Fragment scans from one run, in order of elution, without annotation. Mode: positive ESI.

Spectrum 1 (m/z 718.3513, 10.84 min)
+++ 50-100%: 293.152 / 353.173. ++ 15-50%: 105.033 / 107.049 / 149.095 / 265.158 / 275.142 / 294.156 / 311.162 / 354.177 / 415.187 / 475.210. + 0-15%: 223.111 / 227.104 / 237.163 / 247.146 / 266.160 / 283.166 / 312.165 / 335.162 / 535.233 / 641.310.

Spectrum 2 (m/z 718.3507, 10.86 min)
+++ 50-100%: 293.152 / 353.173. ++ 15-50%: 105.033 / 107.049 / 149.095 / 247.147 / 265.157 / 275.141 / 294.155 / 311.163 / 415.188 / 475.212. + 0-15%: 223.109 / 227.106 / 237.163 / 266.159 / 283.168 / 312.165 / 335.164 / 354.177 / 535.230 / 641.308.

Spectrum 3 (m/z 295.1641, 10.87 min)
+++ 50-100%: 295.168. ++ 15-50%: 267.175 / 277.158. + 0-15%: 97.072 / 135.078 / 157.100 / 171.079 / 172.089 / 173.094 / 207.117 / 209.095 / 211.109 / 224.111 / 225.126 / 237.122 / 239.106 / 239.180 / 240.112 / 249.161 / 253.121 / 268.178 / 278.157.

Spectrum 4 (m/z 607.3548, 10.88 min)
+++ 50-100%: 107.048 / 177.126 / 293.152 / 311.163. ++ 15-50%: 227.104 / 265.156. + 0-15%: 83.087 / 117.090 / 137.098 / 175.132 / 195.115 / 201.090 / 233.173 / 237.162 / 247.147 / 267.138 / 275.140 / 283.166 / 294.155 / 312.165 / 413.235 / 607.360.

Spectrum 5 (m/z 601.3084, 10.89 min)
+++ 50-100%: 151.110 / 293.151 / 295.168 / 311.161. ++ 15-50%: 105.033 / 152.116 / 201.092 / 227.110 / 237.160 / 239.183 / 265.155 / 267.135 / 267.174 / 277.161 / 296.170 / 313.176 / 314.183 / 343.187 / 433.196. + 0-15%: 173.096 / 283.165 / 312.170.

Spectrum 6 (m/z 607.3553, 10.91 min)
+++ 50-100%: 107.049 / 177.126 / 293.152 / 311.162. ++ 15-50%: 265.155. + 0-15%: 83.086 / 108.085 / 175.076 / 175.130 / 178.130 / 195.113 / 196.124 / 201.086 / 227.106 / 237.162 / 247.147 / 267.134 / 275.140 / 283.168 / 294.154 / 312.165 / 413.231.

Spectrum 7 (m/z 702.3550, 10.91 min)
+++ 50-100%: 311.163. ++ 15-50%: 133.063 / 175.111 / 265.156 / 293.151 / 312.166. + 0-15%: 105.033 / 107.048 / 189.090 / 195.115 / 223.110 / 233.130 / 247.146 / 249.115 / 251.106 / 251.141 / 266.162 / 275.141 / 283.167 / 294.153 / 475.213 / 625.311.

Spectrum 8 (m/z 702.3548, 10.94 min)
+++ 50-100%: 311.163. ++ 15-50%: 133.064 / 175.110 / 265.158 / 293.152 / 312.165. + 0-15%: 105.032 / 107.048 / 134.066 / 161.094 / 176.113 / 189.087 / 233.131 / 237.164 / 247.149 / 251.141 / 266.159 / 275.142 / 283.168 / 294.153 / 475.211 / 625.313.

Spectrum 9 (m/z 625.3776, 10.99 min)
+++ 50-100%: 295.169 / 311.164 / 313.177 / 457.196 / 625.384. ++ 15-50%: 133.063 / 175.109 / 177.125 / 237.161 / 265.159 / 267.176 / 283.171 / 293.154 / 296.171 / 306.138 / 308.145 / 335.157 / 355.187 / 458.201. + 0-15%: 107.083 / 247.166 / 297.178.

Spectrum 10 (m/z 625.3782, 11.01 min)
+++ 50-100%: 313.179 / 625.386. ++ 15-50%: 107.050 / 133.064 / 175.111 / 177.125 / 249.163 / 267.174 / 293.151 / 295.167 / 308.146 / 311.163. + 0-15%: 109.065 / 159.113 / 195.116 / 251.136 / 268.181 / 275.144 / 277.155 / 312.174 / 313.228 / 457.200.

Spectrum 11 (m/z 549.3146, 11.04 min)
+++ 50-100%: 177.127. ++ 15-50%: 107.049 / 267.173 / 295.167. + 0-15%: 83.086 / 171.116 / 178.130 / 225.127 / 249.163 / 268.176 / 277.157 / 296.173 / 313.177 / 471.289 / 489.298 / 490.301.

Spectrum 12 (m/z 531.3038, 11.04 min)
+++ 50-100%: 177.126. ++ 15-50%: 107.049 / 471.289. + 0-15%: 83.085 / 108.052 / 178.129 / 249.164 / 277.157 / 278.161 / 295.167 / 321.146 / 322.151 / 335.164 / 355.192 / 472.289 / 531.311.

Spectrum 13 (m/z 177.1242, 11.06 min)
+++ 50-100%: 107.048. ++ 15-50%: 79.056 / 177.124. + 0-15%: 72.020 / 72.089 / 83.081 / 91.055 / 93.072 / 95.044 / 107.085 / 107.106 / 108.077 / 121.067 / 122.064 / 131.976 / 134.067 / 135.116 / 136.089.

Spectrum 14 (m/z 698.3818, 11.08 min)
+++ 50-100%: 293.152 / 311.163 / 353.174. ++ 15-50%: 107.049 / 149.096 / 247.148 / 265.157 / 275.141 / 294.156 / 354.177 / 395.219. + 0-15%: 209.093 / 223.111 / 227.105 / 237.162 / 266.162 / 283.167 / 312.167 / 335.161 / 455.242 / 515.262 / 621.339.

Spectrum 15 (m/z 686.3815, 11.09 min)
+++ 50-100%: 293.152 / 311.163 / 353.173. ++ 15-50%: 151.111 / 265.157 / 275.142 / 294.156 / 312.165 / 381.205. + 0-15%: 175.111 / 223.113 / 227.106 / 237.126 / 237.163 / 247.146 / 266.159 / 283.170 / 335.161 / 354.175 / 441.224 / 461.268 / 521.285.

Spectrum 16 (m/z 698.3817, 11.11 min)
+++ 50-100%: 293.152 / 311.163 / 353.174. ++ 15-50%: 107.049 / 149.095 / 265.157 / 275.141 / 294.155 / 395.218. + 0-15%: 223.110 / 227.105 / 237.162 / 247.146 / 266.159 / 283.168 / 312.166 / 325.179 / 335.162 / 354.177 / 455.241 / 459.251 / 621.341.

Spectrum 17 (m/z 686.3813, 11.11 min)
+++ 50-100%: 293.152 / 311.163 / 353.173. ++ 15-50%: 151.111 / 265.157 / 275.141 / 283.169 / 294.155 / 312.165 / 354.176 / 381.204. + 0-15%: 133.064 / 209.094 / 223.110 / 237.160 / 247.147 / 251.142 / 266.160 / 335.161 / 441.224 / 461.267 / 609.339.

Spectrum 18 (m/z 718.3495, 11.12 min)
+++ 50-100%: 149.095 / 293.152 / 353.173. ++ 15-50%: 105.033 / 107.049 / 265.158 / 275.141 / 294.155 / 311.163 / 415.189 / 475.208. + 0-15%: 223.109 / 227.104 / 237.163 / 247.145 / 266.161 / 283.168 / 312.168 / 335.161 / 354.175 / 535.232 / 641.315.

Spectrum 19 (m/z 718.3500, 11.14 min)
+++ 50-100%: 149.095 / 293.152 / 353.173. ++ 15-50%: 105.033 / 107.049 / 265.157 / 275.140 / 294.156 / 311.163 / 415.188 / 475.210. + 0-15%: 223.109 / 227.106 / 237.161 / 247.147 / 266.160 / 283.168 / 312.168 / 335.163 / 354.176 / 535.230 / 641.307.

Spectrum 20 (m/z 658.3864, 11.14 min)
+++ 50-100%: 311.163. ++ 15-50%: 151.111 / 265.157 / 293.152 / 312.167. + 0-15%: 161.095 / 189.090 / 195.115 / 201.090 / 223.111 / 227.104 / 233.131 / 237.162 / 247.147 / 251.142 / 266.161 / 275.142 / 283.168 / 294.156 / 353.175 / 413.233 / 581.345.

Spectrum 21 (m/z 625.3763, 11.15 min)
+++ 50-100%: 267.172 / 295.168 / 313.178. ++ 15-50%: 133.064 / 175.113 / 249.160 / 277.156 / 296.170 / 308.152 / 337.176 / 355.187. + 0-15%: 105.069 / 159.081 / 211.112 / 225.126 / 227.103 / 237.130 / 253.121 / 278.168 / 293.155 / 311.164 / 314.179.

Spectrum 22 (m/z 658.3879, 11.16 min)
+++ 50-100%: 311.163. ++ 15-50%: 151.111 / 265.157 / 293.152 / 312.165. + 0-15%: 161.095 / 189.090 / 223.111 / 227.106 / 233.130 / 237.162 / 247.147 / 251.141 / 266.160 / 275.142 / 283.167 / 294.155 / 353.172 / 395.221 / 413.230 / 455.242 / 581.345.

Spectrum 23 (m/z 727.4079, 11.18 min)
+++ 50-100%: 88.075 / 311.161. ++ 15-50%: 293.155. + 0-15%: 89.079 / 149.093 / 171.076 / 216.920 / 247.145 / 251.142 / 253.124 / 265.163 / 283.162 / 329.166 / 353.170 / 413.238 / 455.239 / 461.279 / 581.335 / 582.346 / 649.485 / 667.312 / 725.321.

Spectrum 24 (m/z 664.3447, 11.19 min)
+++ 50-100%: 495.234 / 664.352. ++ 15-50%: 277.158 / 295.167 / 311.161 / 393.165 / 435.214 / 496.237. + 0-15%: 105.033 / 151.109 / 195.114 / 249.162 / 267.172 / 278.160 / 283.171 / 293.153 / 296.171 / 333.147 / 394.170 / 417.200 / 436.215 / 497.241.

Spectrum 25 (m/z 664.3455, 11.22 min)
+++ 50-100%: 495.234 / 664.353. ++ 15-50%: 393.167 / 435.214 / 496.237. + 0-15%: 151.110 / 249.160 / 267.173 / 277.157 / 293.151 / 295.167 / 311.165 / 312.165 / 333.143 / 365.171 / 394.168 / 436.217 / 497.244.

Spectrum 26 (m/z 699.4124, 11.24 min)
+++ 50-100%: 293.152 / 311.163 / 353.174. ++ 15-50%: 107.049 / 149.094 / 265.157 / 275.139 / 294.155 / 395.220. + 0-15%: 209.093 / 227.107 / 237.162 / 247.146 / 266.163 / 283.168 / 312.166 / 325.175 / 354.179 / 396.221 / 455.242 / 515.268 / 621.339.

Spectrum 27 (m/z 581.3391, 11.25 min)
+++ 50-100%: 311.161 / 313.180. ++ 15-50%: 151.111 / 265.155 / 293.155 / 295.169 / 521.389. + 0-15%: 95.049 / 133.098 / 173.126 / 175.079 / 201.098 / 225.126 / 267.171 / 273.149 / 283.164 / 294.155 / 312.168 / 314.186 / 343.186 / 413.235 / 522.391.

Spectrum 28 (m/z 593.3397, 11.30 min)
+++ 50-100%: 107.049 / 177.128 / 293.151. ++ 15-50%: 265.157 / 294.152 / 295.168 / 296.171 / 311.161 / 313.179 / 591.565. + 0-15%: 135.080 / 175.075 / 178.131 / 201.089 / 227.104 / 237.164 / 247.150 / 267.171 / 275.142 / 283.168 / 395.181 / 399.215.

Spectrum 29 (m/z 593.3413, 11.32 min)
+++ 50-100%: 177.126. ++ 15-50%: 107.049 / 265.158 / 283.169 / 293.153 / 295.165 / 296.170 / 311.165 / 313.178 / 591.565. + 0-15%: 83.087 / 173.094 / 178.133 / 201.090 / 211.111 / 227.105 / 247.147 / 267.170 / 268.180 / 314.182 / 395.174 / 590.570.

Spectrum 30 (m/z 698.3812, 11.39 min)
+++ 50-100%: 149.095 / 293.152 / 353.173. ++ 15-50%: 107.048 / 247.147 / 265.157 / 275.142 / 294.155 / 311.163 / 354.175 / 395.221. + 0-15%: 150.098 / 209.094 / 223.110 / 227.105 / 237.158 / 266.161 / 283.167 / 312.163 / 335.162 / 455.239 / 621.338.

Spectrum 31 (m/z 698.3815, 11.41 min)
+++ 50-100%: 149.095 / 293.151 / 311.162 / 353.172. ++ 15-50%: 107.048 / 265.157 / 275.142 / 294.154 / 354.176 / 395.220. + 0-15%: 150.097 / 223.111 / 237.160 / 247.147 / 266.160 / 283.165 / 312.165 / 335.162 / 396.223 / 455.239 / 515.265 / 621.343.

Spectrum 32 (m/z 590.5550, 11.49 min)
+++ 50-100%: 590.561. + 0-15%: 112.111 / 129.136 / 240.230 / 241.234 / 334.312 / 573.533 / 574.537 / 575.536.

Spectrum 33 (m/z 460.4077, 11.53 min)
+++ 50-100%: 177.163. ++ 15-50%: 135.117 / 149.131 / 163.147 / 175.147 / 203.177 / 231.208 / 407.365 / 425.378. + 0-15%: 95.086 / 107.085 / 121.101 / 123.116 / 137.130 / 147.115 / 161.129 / 178.166 / 191.181 / 217.192 / 229.194 / 285.255 / 426.376.

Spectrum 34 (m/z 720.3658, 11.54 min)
+++ 50-100%: 293.152 / 353.174. ++ 15-50%: 105.033 / 151.110 / 247.147 / 265.158 / 275.141 / 283.167 / 294.156 / 311.161 / 354.177 / 415.189 / 475.208. + 0-15%: 223.109 / 227.104 / 237.163 / 266.158 / 312.166 / 335.164 / 461.264 / 535.232 / 643.322.

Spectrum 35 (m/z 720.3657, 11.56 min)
+++ 50-100%: 293.152 / 353.173. ++ 15-50%: 105.033 / 151.111 / 265.157 / 275.141 / 294.156 / 311.164 / 415.190. + 0-15%: 223.111 / 237.160 / 247.146 / 251.104 / 266.160 / 283.169 / 312.164 / 335.163 / 354.176 / 461.266 / 475.210 / 535.229 / 643.331.

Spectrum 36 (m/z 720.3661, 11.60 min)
+++ 50-100%: 293.152 / 353.173. ++ 15-50%: 105.033 / 151.111 / 265.157 / 275.141 / 294.156 / 311.162 / 354.176 / 415.187. + 0-15%: 223.109 / 237.162 / 247.147 / 266.161 / 283.168 / 312.166 / 335.161 / 461.267 / 475.211 / 521.287 / 535.230 / 643.323.

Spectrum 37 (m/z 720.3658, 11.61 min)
+++ 50-100%: 293.152 / 353.173. ++ 15-50%: 105.033 / 151.111 / 265.156 / 275.142 / 294.155 / 311.162 / 354.175 / 415.187 / 475.210. + 0-15%: 237.161 / 247.146 / 283.166 / 312.166 / 325.177 / 335.161 / 416.189 / 461.267 / 521.288 / 535.231 / 643.326.

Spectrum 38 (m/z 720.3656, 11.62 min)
+++ 50-100%: 293.151 / 353.173. ++ 15-50%: 105.033 / 151.111 / 265.156 / 275.140 / 294.154 / 311.162 / 354.177 / 415.187 / 475.211. + 0-15%: 237.162 / 247.146 / 283.168 / 312.165 / 325.177 / 335.160 / 416.190 / 461.267 / 521.290 / 535.230 / 643.325.

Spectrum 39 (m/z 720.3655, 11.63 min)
+++ 50-100%: 293.151 / 353.173. ++ 15-50%: 105.033 / 151.110 / 265.158 / 275.140 / 294.156 / 311.161 / 354.176 / 415.189 / 475.208. + 0-15%: 223.111 / 227.104 / 247.148 / 266.158 / 283.167 / 312.165 / 335.163 / 461.268 / 521.287 / 535.228 / 643.326.

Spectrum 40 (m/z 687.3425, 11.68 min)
+++ 50-100%: 311.162. ++ 15-50%: 177.127 / 265.155 / 275.141 / 293.152 / 312.165. + 0-15%: 105.033 / 107.048 / 161.096 / 178.127 / 189.090 / 195.115 / 237.165 / 247.147 / 251.140 / 266.161 / 283.168 / 294.154 / 353.173 / 475.211 / 493.216 / 627.328.

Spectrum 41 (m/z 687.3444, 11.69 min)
+++ 50-100%: 293.152 / 311.162. ++ 15-50%: 177.126 / 265.157 / 312.166. + 0-15%: 107.049 / 161.094 / 178.130 / 195.115 / 227.103 / 233.131 / 237.162 / 247.146 / 251.142 / 267.134 / 275.140 / 283.167 / 294.156 / 353.170 / 433.202 / 475.208 / 687.344.

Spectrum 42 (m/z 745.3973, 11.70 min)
+++ 50-100%: 745.402. ++ 15-50%: 88.076. + 0-15%: 150.054 / 168.035 / 170.048 / 189.088 / 195.100 / 205.108 / 207.114 / 228.201 / 247.144 / 265.148 / 293.147 / 293.193 / 311.162 / 363.145 / 381.207 / 487.238 / 495.288 / 519.970 / 645.560 / 743.321.

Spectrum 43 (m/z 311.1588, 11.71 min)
+++ 50-100%: 311.163. ++ 15-50%: 107.085 / 119.056 / 123.042 / 145.101 / 171.082 / 173.128 / 181.099 / 185.095 / 195.112 / 201.093 / 207.112 / 215.136 / 247.145 / 253.117 / 265.158 / 275.146 / 277.152 / 283.171 / 293.162 / 294.164 / 295.166.

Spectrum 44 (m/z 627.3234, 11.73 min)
+++ 50-100%: 177.126 / 311.162. ++ 15-50%: 107.048 / 265.157 / 293.151. + 0-15%: 105.031 / 178.132 / 195.117 / 227.105 / 237.158 / 251.101 / 251.140 / 253.117 / 267.134 / 267.168 / 275.138 / 283.168 / 294.168 / 312.164 / 415.185 / 433.199 / 627.326.

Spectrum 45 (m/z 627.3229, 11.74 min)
+++ 50-100%: 177.126 / 293.149 / 311.160. ++ 15-50%: 107.049 / 178.128 / 265.154 / 294.153. + 0-15%: 83.085 / 105.032 / 187.074 / 195.113 / 201.090 / 223.112 / 227.104 / 247.150 / 267.134 / 269.151 / 275.140 / 295.160 / 312.164 / 313.176 / 433.197.

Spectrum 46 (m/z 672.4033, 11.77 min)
+++ 50-100%: 311.162. ++ 15-50%: 265.156 / 293.151 / 312.166. + 0-15%: 151.110 / 161.094 / 175.074 / 189.090 / 223.110 / 227.105 / 233.131 / 237.161 / 247.145 / 251.141 / 266.159 / 267.139 / 275.140 / 283.165 / 294.154 / 353.174 / 427.246 / 595.360.

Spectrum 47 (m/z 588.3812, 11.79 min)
+++ 50-100%: 313.178. ++ 15-50%: 295.167 / 314.180. + 0-15%: 191.104 / 211.110 / 225.125 / 249.159 / 267.172 / 277.156 / 296.172 / 315.184 / 355.185.

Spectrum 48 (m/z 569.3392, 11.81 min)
+++ 50-100%: 313.178. ++ 15-50%: 295.165 / 314.181 / 569.344. + 0-15%: 161.094 / 171.077 / 173.093 / 179.140 / 207.116 / 211.114 / 223.108 / 225.128 / 249.163 / 251.090 / 251.137 / 252.144 / 267.173 / 269.101 / 277.155 / 285.179 / 296.171 / 355.185.

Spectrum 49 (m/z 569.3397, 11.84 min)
+++ 50-100%: 313.177. ++ 15-50%: 295.167 / 314.182 / 569.343. + 0-15%: 173.094 / 179.141 / 191.104 / 199.112 / 207.113 / 209.097 / 211.111 / 225.127 / 249.161 / 251.089 / 251.140 / 253.119 / 267.172 / 277.158 / 285.182 / 296.171 / 315.187 / 355.189.

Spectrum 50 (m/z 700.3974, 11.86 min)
+++ 50-100%: 293.151 / 311.162 / 353.173. ++ 15-50%: 151.110 / 247.146 / 265.157 / 275.141 / 294.155 / 395.219. + 0-15%: 223.110 / 227.103 / 237.162 / 251.107 / 266.159 / 283.166 / 312.165 / 335.162 / 354.175 / 455.241 / 461.266 / 515.263 / 623.351.

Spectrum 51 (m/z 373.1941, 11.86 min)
+++ 50-100%: 313.177. ++ 15-50%: 217.120 / 295.167 / 314.180. + 0-15%: 123.081 / 145.103 / 149.093 / 151.110 / 173.130 / 189.129 / 191.145 / 199.111 / 200.117 / 218.126 / 225.123 / 253.118 / 255.139 / 267.172 / 277.153 / 285.183 / 296.174 / 355.192.

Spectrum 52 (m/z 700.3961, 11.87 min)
+++ 50-100%: 293.151 / 311.162 / 353.173. ++ 15-50%: 151.110 / 265.157 / 275.139 / 294.154 / 354.176 / 395.219. + 0-15%: 223.110 / 237.163 / 247.145 / 266.159 / 283.168 / 312.163 / 325.174 / 335.161 / 396.222 / 455.239 / 461.264 / 521.290 / 623.356.

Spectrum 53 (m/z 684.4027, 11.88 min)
+++ 50-100%: 311.162. ++ 15-50%: 177.127 / 265.157 / 293.151 / 312.165. + 0-15%: 107.048 / 145.099 / 161.094 / 195.115 / 227.104 / 233.129 / 237.163 / 247.146 / 251.141 / 275.141 / 283.166 / 294.153 / 353.170 / 395.220 / 413.230 / 455.235 / 607.363.

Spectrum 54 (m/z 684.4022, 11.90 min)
+++ 50-100%: 311.162. ++ 15-50%: 177.125 / 265.157 / 293.151 / 312.164. + 0-15%: 107.048 / 161.095 / 233.132 / 237.162 / 247.145 / 251.142 / 275.143 / 283.167 / 294.154 / 329.176 / 371.181 / 395.216 / 413.227 / 455.239 / 607.358.

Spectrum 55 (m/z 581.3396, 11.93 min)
+++ 50-100%: 313.178. ++ 15-50%: 295.167 / 314.180. + 0-15%: 107.047 / 123.081 / 191.141 / 197.132 / 211.110 / 225.124 / 251.141 / 267.171 / 277.156 / 285.182 / 296.171 / 355.188 / 581.344.

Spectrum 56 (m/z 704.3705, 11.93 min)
+++ 50-100%: 311.163. ++ 15-50%: 177.126 / 265.157 / 293.152 / 312.165. + 0-15%: 107.049 / 161.094 / 178.128 / 189.090 / 223.110 / 233.130 / 237.162 / 247.146 / 251.141 / 266.161 / 275.141 / 283.166 / 294.154 / 353.173 / 433.199 / 475.209 / 627.329.

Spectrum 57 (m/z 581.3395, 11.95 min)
+++ 50-100%: 313.178. ++ 15-50%: 295.167 / 314.181. + 0-15%: 107.048 / 191.141 / 207.115 / 211.108 / 225.126 / 249.163 / 251.142 / 253.120 / 267.172 / 277.159 / 285.184 / 296.169 / 355.186 / 581.345.

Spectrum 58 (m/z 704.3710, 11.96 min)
+++ 50-100%: 311.163. ++ 15-50%: 177.126 / 265.157 / 293.152 / 312.166. + 0-15%: 107.048 / 161.095 / 178.130 / 189.090 / 223.111 / 233.130 / 237.162 / 247.147 / 251.141 / 266.159 / 275.141 / 283.167 / 294.154 / 353.171 / 433.198 / 475.208 / 627.329.

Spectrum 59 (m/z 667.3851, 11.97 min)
+++ 50-100%: 177.127 / 293.152 / 311.161. ++ 15-50%: 88.075 / 107.049 / 265.156 / 295.166 / 312.165 / 313.176 / 353.172. + 0-15%: 105.033 / 178.131 / 195.116 / 201.085 / 223.109 / 227.102 / 237.159 / 247.145 / 275.138 / 283.169 / 293.185 / 294.157.

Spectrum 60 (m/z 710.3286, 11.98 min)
+++ 50-100%: 393.164 / 515.203 / 710.336. ++ 15-50%: 333.143 / 455.181 / 516.206. + 0-15%: 102.091 / 311.161 / 312.164 / 365.171 / 394.168 / 456.181 / 517.212 / 587.294.

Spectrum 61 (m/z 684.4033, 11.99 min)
+++ 50-100%: 311.163. ++ 15-50%: 177.126 / 265.157 / 293.151 / 312.165. + 0-15%: 107.048 / 161.095 / 178.129 / 227.105 / 233.131 / 237.163 / 247.146 / 251.140 / 275.141 / 283.168 / 294.155 / 353.173 / 371.183 / 395.219 / 413.230 / 455.242 / 607.359.

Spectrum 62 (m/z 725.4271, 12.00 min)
+++ 50-100%: 311.163 / 346.164 / 364.172. ++ 15-50%: 88.078 / 145.113 / 149.096 / 219.208 / 353.188 / 365.167 / 394.183 / 409.376 / 410.384 / 424.201 / 455.241 / 476.303 / 505.311 / 531.182 / 532.191 / 536.322 / 540.308. + 0-15%: 159.076 / 217.190.

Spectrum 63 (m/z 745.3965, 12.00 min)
+++ 50-100%: 689.370 / 745.397. ++ 15-50%: 88.074 / 151.010 / 293.148 / 435.222 / 690.357. + 0-15%: 133.065 / 167.157 / 168.037 / 177.096 / 181.121 / 213.090 / 228.129 / 244.103 / 299.139 / 311.172 / 313.171 / 433.219 / 483.192 / 495.233 / 676.278.

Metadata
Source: Euphorbia lathyris
MS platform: Maxis II q-TOF
Preparation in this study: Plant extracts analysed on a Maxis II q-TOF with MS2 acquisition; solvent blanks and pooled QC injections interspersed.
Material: stem
Dataset: Various plant parts
Keywords: Euphorbia, LC-MS
Accession: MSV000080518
